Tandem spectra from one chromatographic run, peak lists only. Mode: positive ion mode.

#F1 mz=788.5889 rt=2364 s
{254.8273, 100}
{703.7938, 89}
{256.8114, 67}
{670.5014, 43}
{612.5764, 41}
{548.6098, 39}
{614.5392, 21}
{436.6844, 17}

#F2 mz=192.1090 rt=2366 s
{162.0369, 100}
{119.0465, 61}
{149.0281, 58}
{174.1151, 48}
{148.0202, 34}
{134.0950, 25}
{108.0022, 20}
{91.0544, 20}
{65.0408, 20}
{163.0373, 19}
{117.0592, 18}
{177.0901, 17}
{138.0901, 15}
{106.0691, 13}
{121.0837, 11}
{109.0114, 10}
{92.9029, 9}
{77.0451, 9}
{146.0884, 8}
{118.0737, 7}
{68.9801, 5}
{72.0461, 4}

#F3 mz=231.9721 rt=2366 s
{214.1085, 100}
{70.0681, 67}
{214.1015, 56}
{214.1429, 56}
{83.0677, 35}
{172.0918, 30}
{154.0885, 28}
{132.0830, 26}
{69.0363, 25}
{196.0888, 11}
{166.0820, 10}
{142.0881, 9}
{112.0753, 8}

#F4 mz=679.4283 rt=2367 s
{511.2338, 100}
{455.1664, 72}
{399.1005, 44}
{511.2057, 26}
{511.2683, 19}
{623.3713, 18}
{567.2902, 17}
{343.0599, 12}
{567.3102, 11}
{455.2090, 10}
{57.0740, 7}
{623.3492, 4}

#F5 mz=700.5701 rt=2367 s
{700.5792, 100}
{537.4795, 28}
{119.0917, 18}
{427.3190, 16}
{426.3365, 5}
{355.0763, 5}
{256.8150, 4}

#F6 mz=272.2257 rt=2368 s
{230.1387, 100}
{227.1826, 46}
{242.0930, 24}
{148.0876, 23}
{212.2326, 22}
{254.2566, 18}
{95.0864, 17}
{189.1262, 16}
{179.0761, 15}
{131.0486, 13}
{100.0721, 8}
{79.0567, 7}
{254.2409, 6}

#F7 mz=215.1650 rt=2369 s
{187.1223, 100}
{198.0539, 15}
{70.0690, 12}
{53.0437, 5}

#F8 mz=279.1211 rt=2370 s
{149.0229, 100}
{201.0463, 50}
{121.0291, 9}
{171.0350, 8}
{173.0503, 7}
{93.0348, 5}

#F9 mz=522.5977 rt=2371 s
{270.3097, 100}
{184.8853, 83}

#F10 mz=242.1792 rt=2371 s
{79.0549, 100}
{70.0657, 94}
{145.0846, 45}
{80.0518, 34}

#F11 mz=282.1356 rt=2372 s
{185.8864, 100}
{224.1049, 55}
{57.0336, 42}
{151.0227, 35}
{192.0702, 25}
{91.0527, 17}

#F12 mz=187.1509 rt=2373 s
{59.9324, 100}
{100.9576, 87}
{128.9613, 31}
{60.9395, 25}
{101.9620, 23}
{116.9485, 20}
{145.9576, 20}
{87.9352, 13}
{57.9372, 11}
{117.9586, 8}
{159.0699, 7}
{86.9458, 7}
{159.0414, 7}
{91.0540, 5}

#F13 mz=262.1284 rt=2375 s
{105.0714, 100}
{128.0736, 83}
{58.0683, 74}
{129.0714, 55}
{127.0598, 27}

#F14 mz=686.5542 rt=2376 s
{431.0923, 100}
{343.0164, 83}
{430.0851, 77}
{341.0173, 72}
{221.0769, 69}
{429.0956, 45}
{208.0406, 40}
{430.1125, 39}
{355.0678, 35}
{342.0212, 34}
{147.0710, 34}
{431.0744, 32}
{427.3399, 32}
{523.4818, 32}
{523.4512, 28}
{669.5306, 24}
{357.0806, 23}
{356.0748, 23}
{342.0295, 23}
{523.4687, 21}
{357.0604, 21}
{73.0458, 20}
{429.0762, 19}
{225.0373, 19}
{296.1154, 16}
{268.9988, 15}
{266.9882, 15}
{207.0434, 13}

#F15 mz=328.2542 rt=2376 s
{98.9864, 100}
{252.0506, 58}
{80.9458, 52}
{216.0267, 40}
{247.1717, 38}
{207.0343, 35}
{73.0329, 21}
{234.0406, 19}
{98.9772, 18}
{175.9911, 16}
{328.2564, 11}
{80.9832, 11}
{100.0728, 6}
{78.0480, 5}

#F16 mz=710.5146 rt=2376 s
{665.4589, 100}
{710.5186, 31}
{692.6503, 19}
{496.2563, 16}
{256.7999, 12}
{302.8978, 9}

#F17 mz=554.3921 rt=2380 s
{554.3987, 100}
{313.1845, 72}
{536.5131, 18}
{355.0668, 7}
{256.8274, 6}
{314.1744, 3}

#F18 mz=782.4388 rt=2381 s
{666.5413, 100}
{432.6855, 76}
{550.5952, 29}
{548.6180, 28}
{198.8579, 26}
{256.8198, 25}
{430.6993, 25}
{666.5554, 24}
{196.8672, 17}
{254.8234, 15}
{432.6756, 13}
{256.8138, 10}
{258.8181, 5}
{256.8304, 5}

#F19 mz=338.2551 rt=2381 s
{303.2969, 100}
{321.3180, 91}
{293.1035, 38}
{69.0719, 35}
{338.2602, 24}
{296.1417, 23}
{279.0888, 22}
{57.0720, 20}
{135.1143, 18}
{91.0561, 17}
{125.1360, 15}
{121.1039, 15}
{111.0806, 14}
{107.0897, 14}
{97.1063, 13}
{215.0999, 13}
{123.1101, 10}
{83.0858, 8}
{72.0828, 7}
{95.0852, 4}

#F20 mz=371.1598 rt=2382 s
{266.9995, 100}
{250.9652, 48}
{355.0694, 21}
{355.0565, 20}
{73.0482, 20}
{281.0506, 18}
{129.0560, 16}
{265.0237, 14}
{248.9850, 12}
{178.9700, 11}
{207.0251, 9}
{101.0571, 8}
{371.1555, 7}
{268.9749, 6}
{222.9276, 6}
{111.0424, 6}
{252.9537, 5}

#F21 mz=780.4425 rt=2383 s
{664.5338, 100}
{780.4537, 89}
{664.5104, 89}
{372.7463, 77}
{722.5206, 75}
{606.5765, 49}
{196.8732, 34}
{432.6864, 33}
{430.7101, 33}
{254.8251, 25}
{314.7774, 21}
{258.8181, 20}
{196.8543, 17}
{432.7122, 8}
{256.8307, 6}

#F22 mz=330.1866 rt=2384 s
{207.1330, 100}
{165.1147, 82}
{57.0714, 44}
{98.9901, 12}

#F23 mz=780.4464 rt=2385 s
{372.7490, 100}
{256.8230, 91}
{430.6999, 89}
{664.5107, 74}
{432.6993, 60}
{254.8250, 59}
{664.5690, 49}
{198.8564, 47}
{374.7430, 43}
{370.7313, 37}
{432.6739, 30}
{546.5985, 22}
{428.6776, 20}
{604.5770, 18}
{314.7786, 17}
{494.6564, 11}

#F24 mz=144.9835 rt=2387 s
{62.9317, 100}
{115.0559, 91}
{91.0581, 67}
{143.0764, 42}
{77.0407, 31}
{57.9345, 16}
{129.0554, 16}
{57.9453, 5}

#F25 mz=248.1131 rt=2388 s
{124.0844, 100}
{230.1334, 96}
{125.0873, 27}
{194.0693, 15}
{125.0990, 12}
{98.0977, 5}
{66.0368, 4}

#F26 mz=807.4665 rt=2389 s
{724.4834, 100}
{430.6829, 90}
{726.4575, 60}
{256.8149, 31}
{726.4882, 25}
{258.8168, 25}
{610.5808, 23}
{548.6237, 22}
{254.8239, 15}
{492.6700, 14}

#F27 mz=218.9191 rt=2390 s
{201.1340, 100}
{203.1420, 47}
{145.0974, 21}
{119.0876, 15}
{200.1320, 13}
{83.0477, 12}
{82.9489, 12}
{77.0413, 12}
{149.0888, 11}
{51.0269, 6}
{121.0635, 5}
{84.0850, 4}

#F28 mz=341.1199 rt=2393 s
{247.0567, 100}
{229.0391, 64}
{153.0733, 42}
{229.0535, 39}
{165.0724, 33}
{152.0666, 31}
{95.0867, 25}
{166.0803, 11}
{165.0624, 11}

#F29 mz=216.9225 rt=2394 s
{86.0943, 100}
{80.9523, 83}
{90.9793, 29}
{71.0501, 26}
{55.0579, 11}

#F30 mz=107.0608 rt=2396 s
{80.0517, 100}
{53.0412, 71}
{51.0256, 55}
{78.0352, 43}
{63.0254, 11}
{65.0383, 6}
{62.0216, 6}

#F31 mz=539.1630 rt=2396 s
{506.1197, 100}
{283.0485, 84}
{282.0486, 77}
{284.0433, 49}
{539.1627, 42}
{149.0621, 27}
{522.1461, 25}
{281.0580, 19}
{251.9857, 18}
{223.0837, 17}
{281.0476, 14}
{268.0085, 9}
{147.0727, 7}
{506.1449, 6}
{73.0543, 5}
{210.0273, 4}

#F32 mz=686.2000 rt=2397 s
{686.1910, 100}
{431.0765, 60}
{429.0835, 30}
{266.9988, 26}
{343.0189, 22}
{282.0521, 21}
{268.9917, 21}
{342.0245, 18}
{355.0764, 17}
{341.0138, 15}
{431.1074, 13}
{147.0611, 13}
{326.9744, 11}
{430.0886, 11}
{207.0300, 9}
{357.0818, 8}
{430.0798, 7}
{222.0813, 6}
{221.0855, 6}
{328.9781, 6}
{281.0404, 5}
{267.0167, 5}
{402.9815, 4}
{283.0365, 4}
{341.0294, 3}
{283.0524, 3}

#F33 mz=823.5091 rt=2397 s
{823.5168, 100}
{711.4015, 28}
{599.2721, 6}

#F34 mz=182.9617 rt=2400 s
{115.0521, 100}
{98.9829, 43}
{154.0639, 32}
{167.0600, 30}
{77.0425, 28}
{67.9376, 21}
{168.0684, 19}
{142.0636, 17}
{89.0384, 16}
{114.0433, 15}
{96.9353, 9}
{80.9792, 8}
{80.9710, 8}
{181.0767, 8}
{155.0560, 7}
{69.0492, 5}
{51.9465, 4}
{51.0270, 4}

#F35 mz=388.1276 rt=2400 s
{266.9970, 100}
{355.0699, 82}
{250.9727, 38}
{73.0484, 23}
{248.9848, 15}
{265.0206, 14}
{281.0498, 13}
{371.0829, 11}
{178.9694, 10}
{268.9816, 8}
{206.9998, 8}
{371.1070, 5}
{339.0302, 5}
{207.0276, 5}
{252.9608, 4}

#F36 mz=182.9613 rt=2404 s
{96.9372, 100}
{67.9379, 63}
{140.0492, 55}
{77.0401, 47}
{51.9429, 45}
{115.0521, 43}
{97.9712, 36}
{84.9380, 35}
{108.9700, 29}
{55.9458, 26}
{137.9703, 24}
{52.9533, 18}
{59.9317, 17}
{84.9615, 16}
{89.0387, 13}
{85.9425, 13}
{80.9742, 12}
{56.9490, 12}
{83.9276, 10}
{57.9366, 8}
{55.9497, 8}
{115.0618, 7}
{97.0625, 7}
{168.0615, 7}
{72.9396, 6}
{68.9402, 6}
{181.0778, 5}

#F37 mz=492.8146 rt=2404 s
{316.7923, 100}
{451.7867, 95}
{361.7930, 94}
{272.8068, 76}
{214.9099, 57}
{406.7931, 56}
{214.9212, 43}
{213.7843, 30}
{140.9137, 26}
{377.7978, 24}
{344.8679, 20}
{451.7715, 15}
{287.8003, 15}
{271.8019, 15}
{242.7918, 14}
{216.8629, 13}
{170.8692, 12}
{229.7898, 11}
{201.8646, 10}
{196.8533, 10}
{170.9285, 9}
{244.8135, 8}
{213.8073, 8}
{406.8167, 7}
{317.8031, 6}
{214.7938, 5}
{186.9288, 5}
{158.9267, 5}

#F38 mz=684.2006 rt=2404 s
{684.2054, 100}
{429.0903, 93}
{341.0164, 85}
{355.0691, 56}
{207.0362, 29}
{221.0831, 25}
{266.9940, 19}
{281.0506, 17}
{324.9838, 11}
{400.9869, 11}
{295.1052, 10}
{73.0489, 10}
{489.0542, 9}
{147.0672, 6}
{281.0392, 6}
{214.9200, 6}
{475.0015, 5}
{265.0258, 5}
{191.0066, 5}
{149.0405, 4}
{415.0345, 4}

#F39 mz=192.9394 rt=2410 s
{84.9598, 100}
{172.9306, 38}
{59.9366, 23}
{71.9567, 16}
{112.9166, 15}
{128.9416, 11}
{55.9601, 11}
{102.9421, 5}

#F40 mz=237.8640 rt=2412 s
{84.9616, 100}
{191.8664, 68}
{127.8844, 53}
{56.9662, 41}
{112.9067, 22}
{71.9547, 22}
{56.9728, 12}
{160.9085, 7}
{91.0540, 5}
{84.9348, 5}

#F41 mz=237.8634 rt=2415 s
{84.9601, 100}
{191.8609, 62}
{201.8862, 40}
{128.8956, 22}
{162.8555, 16}
{56.9692, 11}
{74.9315, 11}
{166.9005, 11}
{113.8670, 9}
{150.9044, 5}
{91.0553, 4}

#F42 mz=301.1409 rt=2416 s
{301.1451, 100}
{259.8157, 14}
{90.9067, 14}
{133.9328, 13}
{84.9600, 12}
{127.0122, 10}
{72.0846, 7}
{121.0022, 6}
{141.9518, 3}
{131.9274, 3}

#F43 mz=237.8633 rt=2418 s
{84.9615, 100}
{144.8885, 20}
{178.8723, 13}
{91.0549, 12}
{55.9375, 12}
{143.8821, 12}
{134.9631, 11}
{127.8791, 11}
{132.9027, 8}

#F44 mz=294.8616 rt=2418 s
{217.8580, 100}
{207.8295, 62}
{173.8672, 34}
{55.9380, 34}
{127.8667, 22}
{253.8418, 20}
{195.8301, 18}
{143.8555, 16}
{252.8298, 10}
{84.9624, 10}
{212.8202, 9}
{212.8334, 9}
{207.8387, 9}
{72.9387, 9}
{191.8729, 9}
{176.8509, 8}
{172.8611, 8}
{207.8945, 6}
{199.0316, 6}
{144.8647, 5}
{128.8713, 5}

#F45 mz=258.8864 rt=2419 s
{171.8551, 100}
{127.8634, 77}
{139.8660, 62}
{144.8644, 57}
{71.9366, 56}
{72.9371, 56}
{189.8660, 44}
{143.8599, 35}
{55.9336, 31}
{162.8756, 27}
{159.8566, 27}
{171.9528, 21}
{84.9579, 19}
{57.0708, 12}
{56.9482, 12}
{171.9426, 7}
{76.9360, 5}
{74.9315, 5}

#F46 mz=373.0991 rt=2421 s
{268.9954, 100}
{357.0629, 53}
{283.0487, 34}
{250.9815, 27}
{252.9656, 24}
{73.0490, 24}
{266.9986, 20}
{282.0495, 16}
{267.0116, 10}
{247.8001, 9}
{225.0628, 8}
{158.9319, 7}
{251.9701, 7}
{250.9569, 7}
{74.0499, 7}
{135.0103, 5}
{75.0434, 5}
{281.0502, 5}
{268.0034, 5}

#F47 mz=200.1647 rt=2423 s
{72.9392, 100}
{55.9380, 58}
{128.9528, 52}
{71.9314, 29}
{84.0811, 26}
{182.1131, 20}
{97.9708, 19}
{96.9640, 19}
{89.9394, 18}
{117.9371, 15}
{56.9439, 13}
{126.0968, 12}
{160.9863, 11}
{112.9547, 9}
{154.0777, 8}
{56.9680, 6}
{100.9286, 6}
{70.0679, 5}
{117.9300, 5}

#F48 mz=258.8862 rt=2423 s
{171.8541, 100}
{127.8631, 49}
{143.8596, 39}
{144.8676, 32}
{55.9389, 22}
{199.8903, 22}
{176.9697, 17}
{126.9524, 14}
{71.9313, 13}
{84.9605, 11}
{57.0756, 9}
{71.9277, 8}
{56.9454, 7}
{189.8604, 4}

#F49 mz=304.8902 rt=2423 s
{217.8598, 100}
{143.8612, 98}
{144.8677, 62}
{172.8590, 55}
{173.8632, 39}
{84.9612, 29}
{222.8662, 24}
{72.9389, 20}
{127.8681, 20}
{129.8742, 18}
{71.9318, 14}
{111.8743, 8}
{263.8689, 6}
{55.9373, 6}
{159.8486, 5}
{127.8604, 5}

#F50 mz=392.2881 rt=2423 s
{149.0238, 100}
{150.0245, 53}
{168.0363, 17}
{256.8836, 9}
{202.8964, 8}
{121.0284, 6}
{167.0344, 6}
{359.0558, 6}
{71.0893, 5}

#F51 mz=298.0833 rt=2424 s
{249.9870, 100}
{266.0196, 92}
{282.0553, 88}
{282.0386, 15}
{205.0208, 12}
{208.0331, 9}
{184.8842, 6}
{162.0993, 6}

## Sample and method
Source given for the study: vinegar
Mass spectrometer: Agilent 5977B,  TripleTOF5600
Sample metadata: material: commercial vinegar
Project: Comprehensive Metabolomic Comparison of Five Cereal Vinegars Using Non-Targeted and Chemical Isotope Labeling LC-MS Analysis
